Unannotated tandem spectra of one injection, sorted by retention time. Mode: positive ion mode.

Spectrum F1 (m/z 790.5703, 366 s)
[184.074, 83 | 369.351, 999 | 404.388, 327 | 607.465, 53 | 731.459, 49 | 782.569, 52]

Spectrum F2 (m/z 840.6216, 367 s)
[184.074, 117 | 782.567, 999 | 840.620, 155]

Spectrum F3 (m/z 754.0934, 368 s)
[184.072, 830 | 542.487, 184 | 570.508, 285 | 621.479, 168 | 666.485, 409 | 694.511, 282 | 703.577, 381 | 725.558, 999 | 727.557, 132 | 728.518, 239 | 729.520, 133 | 729.589, 134 | 745.485, 149 | 751.561, 141]

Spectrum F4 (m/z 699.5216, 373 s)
[119.086, 184 | 120.090, 50 | 548.400, 43 | 682.474, 999]

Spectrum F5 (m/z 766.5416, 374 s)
[184.073, 999 | 185.078, 64 | 579.531, 89 | 580.533, 135 | 581.539, 642 | 583.467, 123 | 625.509, 192 | 707.456, 141 | 708.545, 201 | 732.549, 598 | 733.554, 529]

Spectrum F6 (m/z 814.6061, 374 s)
[184.074, 204 | 629.545, 199 | 756.551, 999 | 806.568, 379]

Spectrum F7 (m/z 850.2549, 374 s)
[184.073, 63 | 223.065, 46 | 281.051, 90 | 297.082, 42 | 341.017, 120 | 355.068, 442 | 371.101, 295 | 429.088, 153 | 445.120, 172 | 503.108, 92 | 519.145, 32 | 577.129, 39 | 815.207, 164 | 850.249, 999]

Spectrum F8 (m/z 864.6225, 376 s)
[184.074, 108 | 806.567, 999 | 864.620, 120]

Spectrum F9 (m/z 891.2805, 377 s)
[184.074, 260 | 614.528, 41 | 806.563, 195 | 806.592, 84 | 832.583, 559 | 833.588, 999 | 891.271, 309]

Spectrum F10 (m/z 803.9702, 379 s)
[184.073, 492 | 185.076, 47 | 621.485, 93 | 745.476, 94 | 758.570, 40 | 782.568, 999 | 783.569, 871 | 784.578, 237]

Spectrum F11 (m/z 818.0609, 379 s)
[184.072, 188 | 185.077, 57 | 758.562, 85 | 759.569, 999 | 759.622, 47 | 760.566, 62 | 783.566, 42]

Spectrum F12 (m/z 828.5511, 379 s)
[184.073, 31 | 623.506, 15 | 645.478, 164 | 769.478, 151 | 770.565, 88 | 807.574, 12 | 828.545, 999]

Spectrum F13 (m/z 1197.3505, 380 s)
[184.072, 194 | 758.580, 90 | 780.552, 178 | 782.570, 843 | 783.573, 450 | 804.553, 497 | 805.554, 241 | 806.567, 999 | 807.569, 276 | 828.562, 190 | 829.541, 194 | 829.588, 162 | 830.573, 102 | 832.574, 137]

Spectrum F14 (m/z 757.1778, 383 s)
[184.074, 999 | 185.075, 63 | 502.328, 49]

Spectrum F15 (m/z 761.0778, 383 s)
[125.000, 45 | 184.073, 999 | 185.076, 354 | 186.078, 159]

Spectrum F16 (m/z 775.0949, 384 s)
[184.072, 387 | 758.579, 999]

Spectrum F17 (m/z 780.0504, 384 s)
[184.073, 555 | 185.077, 68 | 597.486, 120 | 721.475, 145 | 758.567, 687 | 759.570, 999 | 760.570, 500]

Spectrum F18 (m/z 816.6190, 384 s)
[184.073, 141 | 758.567, 999 | 816.621, 149]

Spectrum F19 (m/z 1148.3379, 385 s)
[184.073, 55 | 721.471, 55 | 758.566, 713 | 759.570, 57 | 780.549, 999 | 781.553, 62 | 1148.332, 208]

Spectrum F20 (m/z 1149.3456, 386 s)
[184.073, 86 | 758.568, 999 | 759.570, 163 | 780.549, 157 | 781.551, 147 | 782.568, 493 | 1149.340, 80]

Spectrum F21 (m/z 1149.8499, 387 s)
[184.073, 100 | 758.567, 999 | 759.571, 512 | 760.575, 50 | 780.549, 66 | 781.550, 81 | 782.566, 511 | 783.571, 251 | 1149.840, 57]

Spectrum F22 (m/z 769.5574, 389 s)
[184.073, 297 | 579.532, 43 | 580.536, 454 | 597.484, 117 | 721.478, 164 | 758.569, 999 | 759.571, 148 | 760.574, 82 | 761.577, 71]

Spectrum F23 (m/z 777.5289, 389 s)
[184.073, 213 | 478.258, 82 | 478.327, 918 | 502.329, 999 | 509.306, 85 | 575.501, 469 | 637.431, 151 | 637.938, 88 | 649.418, 341 | 737.455, 283 | 758.568, 425 | 759.566, 96 | 772.520, 83 | 775.036, 93]

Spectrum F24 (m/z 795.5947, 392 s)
[184.073, 494 | 579.532, 999 | 623.502, 121 | 654.554, 113 | 747.496, 175 | 759.569, 155 | 778.557, 97 | 780.553, 90 | 781.555, 131 | 782.568, 145 | 783.568, 90 | 784.584, 951 | 785.585, 216 | 786.597, 108]

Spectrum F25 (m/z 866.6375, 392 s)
[184.073, 110 | 808.584, 999 | 866.635, 166]

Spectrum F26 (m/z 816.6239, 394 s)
[184.073, 142 | 758.566, 999 | 816.615, 171]

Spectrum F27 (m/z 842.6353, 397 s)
[184.073, 123 | 784.581, 999 | 842.634, 135]

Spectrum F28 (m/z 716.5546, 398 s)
[184.072, 206 | 575.501, 744 | 716.551, 999]

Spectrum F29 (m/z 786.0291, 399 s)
[125.000, 62 | 184.073, 999 | 185.076, 264 | 783.064, 42]

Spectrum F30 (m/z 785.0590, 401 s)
[125.000, 78 | 184.073, 999 | 185.076, 84 | 782.066, 45]

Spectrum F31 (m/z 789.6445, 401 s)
[184.073, 409 | 185.077, 52 | 186.078, 54 | 606.495, 51 | 730.486, 259 | 731.602, 999 | 772.582, 71 | 784.588, 101]

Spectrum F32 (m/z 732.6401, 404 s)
[184.073, 999 | 185.076, 216 | 714.594, 56]

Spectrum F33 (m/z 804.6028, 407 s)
[184.073, 999 | 619.570, 41 | 621.481, 194 | 745.478, 254 | 745.584, 45 | 746.575, 700 | 784.586, 141 | 785.589, 45]

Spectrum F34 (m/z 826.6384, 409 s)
[184.073, 139 | 768.589, 999 | 826.638, 193]

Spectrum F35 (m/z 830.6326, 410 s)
[184.073, 166 | 647.498, 44 | 771.486, 51 | 772.581, 999 | 830.638, 222]

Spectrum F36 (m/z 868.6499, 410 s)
[184.073, 106 | 810.598, 999 | 868.653, 168]

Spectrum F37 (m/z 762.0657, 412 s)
[125.000, 65 | 184.073, 999 | 185.077, 297]

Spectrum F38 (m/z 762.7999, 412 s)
[125.000, 65 | 184.074, 999 | 185.077, 577 | 186.078, 310 | 760.145, 128]

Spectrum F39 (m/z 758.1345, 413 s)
[184.073, 999]

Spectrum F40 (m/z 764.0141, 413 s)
[184.073, 999 | 185.076, 393 | 186.077, 285 | 187.080, 45]

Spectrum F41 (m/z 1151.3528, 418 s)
[184.071, 85 | 723.485, 45 | 723.505, 46 | 748.586, 72 | 760.583, 999 | 761.589, 151 | 782.561, 758 | 783.572, 57 | 1151.356, 263]

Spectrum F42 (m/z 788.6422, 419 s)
[125.000, 44 | 184.074, 999 | 185.077, 482 | 186.078, 210 | 786.074, 93]

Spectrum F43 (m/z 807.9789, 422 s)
[184.074, 508 | 185.076, 45 | 625.516, 50 | 749.509, 47 | 786.601, 835 | 787.603, 999 | 788.607, 221]

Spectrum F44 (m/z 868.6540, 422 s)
[184.073, 107 | 810.599, 999 | 868.647, 176]

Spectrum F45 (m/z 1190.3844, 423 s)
[184.072, 76 | 749.507, 65 | 774.599, 40 | 786.597, 788 | 787.603, 126 | 808.576, 999 | 809.581, 97 | 810.595, 93 | 1190.378, 328]

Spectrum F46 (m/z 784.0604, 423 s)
[184.073, 999 | 185.076, 49 | 760.582, 56 | 761.582, 66 | 762.587, 98 | 763.594, 49]

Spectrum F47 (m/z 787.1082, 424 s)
[86.098, 40 | 125.000, 84 | 184.073, 999 | 185.076, 112 | 784.075, 50]

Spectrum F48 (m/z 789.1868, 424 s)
[125.000, 40 | 184.073, 999 | 185.076, 323 | 186.078, 156]

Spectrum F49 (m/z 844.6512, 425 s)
[184.074, 118 | 786.599, 999 | 844.652, 140]

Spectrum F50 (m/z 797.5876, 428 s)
[184.073, 971 | 185.076, 82 | 625.515, 108 | 656.557, 59 | 749.505, 147 | 786.597, 999 | 787.601, 81 | 788.604, 56 | 789.607, 45]

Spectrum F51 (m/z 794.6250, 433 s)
[184.073, 999 | 653.547, 515 | 786.595, 212]

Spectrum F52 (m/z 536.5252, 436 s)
[252.266, 19 | 253.272, 24 | 264.268, 205 | 265.272, 322 | 266.275, 174 | 281.051, 44 | 282.279, 21 | 283.282, 47 | 284.284, 33 | 415.035, 18 | 503.102, 23 | 506.516, 20 | 518.520, 80 | 536.529, 999]

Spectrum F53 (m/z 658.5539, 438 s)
[203.180, 57 | 269.226, 71 | 287.236, 133 | 335.257, 51 | 337.274, 999 | 339.286, 204 | 342.307, 43 | 361.274, 200 | 605.555, 250 | 623.539, 517 | 641.512, 465]

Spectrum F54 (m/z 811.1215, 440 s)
[184.073, 999 | 185.077, 41 | 786.597, 79 | 787.605, 80 | 808.582, 86 | 809.585, 68]

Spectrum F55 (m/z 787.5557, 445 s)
[184.073, 999 | 185.076, 308 | 186.078, 53 | 785.088, 54]

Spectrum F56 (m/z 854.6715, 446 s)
[184.073, 118 | 796.621, 999 | 854.671, 157]

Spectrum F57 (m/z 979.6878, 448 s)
[184.074, 131 | 785.650, 999 | 979.678, 211]

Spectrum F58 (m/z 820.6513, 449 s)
[184.075, 174 | 762.599, 999]

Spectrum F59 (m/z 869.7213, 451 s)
[184.074, 169 | 811.585, 49 | 811.664, 999 | 869.717, 171]

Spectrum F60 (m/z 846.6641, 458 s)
[184.074, 107 | 788.613, 999 | 846.663, 181]

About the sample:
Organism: Homo sapiens
Method: positive mode QTOF
Material: fasted plasma
Clinical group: healthy control
Title: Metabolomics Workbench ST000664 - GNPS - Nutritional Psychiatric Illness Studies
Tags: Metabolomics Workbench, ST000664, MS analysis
